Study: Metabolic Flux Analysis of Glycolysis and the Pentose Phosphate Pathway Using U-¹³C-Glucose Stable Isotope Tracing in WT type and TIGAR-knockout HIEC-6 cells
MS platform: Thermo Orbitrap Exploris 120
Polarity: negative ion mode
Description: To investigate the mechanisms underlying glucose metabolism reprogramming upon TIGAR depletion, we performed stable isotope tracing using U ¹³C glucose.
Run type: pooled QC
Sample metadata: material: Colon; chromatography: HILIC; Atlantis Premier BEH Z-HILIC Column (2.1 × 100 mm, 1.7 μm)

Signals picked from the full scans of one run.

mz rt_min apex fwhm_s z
219.9775 1.63 6.2e4 2 -
197.8521 1.63 6.1e4 2 -
195.8552 1.63 4.2e4 2 -
238.9482 1.63 4.0e4 6 -
237.9504 1.63 3.9e4 3 -
214.9037 1.63 2.6e4 5 -
281.9379 1.64 4.1e4 3 -
235.0701 1.64 3.7e4 4 -
283.9349 1.64 3.0e4 3 -
238.0446 1.64 2.7e4 3 -
158.0823 1.65 9.4e4 6 1
153.0670 1.65 3.7e4 4 -
172.9579 1.66 1.2e5 29 -
196.9943 1.66 6.4e4 29 -
275.1037 1.66 3.8e4 5 1
313.9329 1.66 3.5e4 29 -
220.9135 1.66 3.0e4 14 -
154.9474 1.67 1.6e5 30 -
276.9430 1.67 2.4e4 28 -
232.9247 1.68 2.5e4 12 -
248.0130 1.69 3.2e4 5 -
272.0574 1.69 5.6e4 5 1
306.9926 1.69 2.4e4 5 -
272.8830 1.69 2.4e4 11 -
289.9795 1.70 1.2e5 5 1
275.0319 1.71 1.2e5 5 1
277.9761 1.71 3.2e4 5 -
178.0509 1.72 2.4e5 5 -
263.0285 1.72 3.9e4 5 -
209.8227 1.72 3.3e4 20 -
188.0928 1.73 8.7e4 5 1
259.0005 1.73 2.4e4 5 -
271.9404 1.74 1.5e5 29 -
256.0261 1.74 2.4e4 5 -
211.9193 1.75 1.1e5 29 -
300.1816 1.75 8.2e4 10 1
353.9433 1.75 3.6e4 28 -
288.8988 1.75 6.8e4 29 -
233.8673 1.75 4.6e4 29 -
312.9352 1.75 2.4e4 28 -
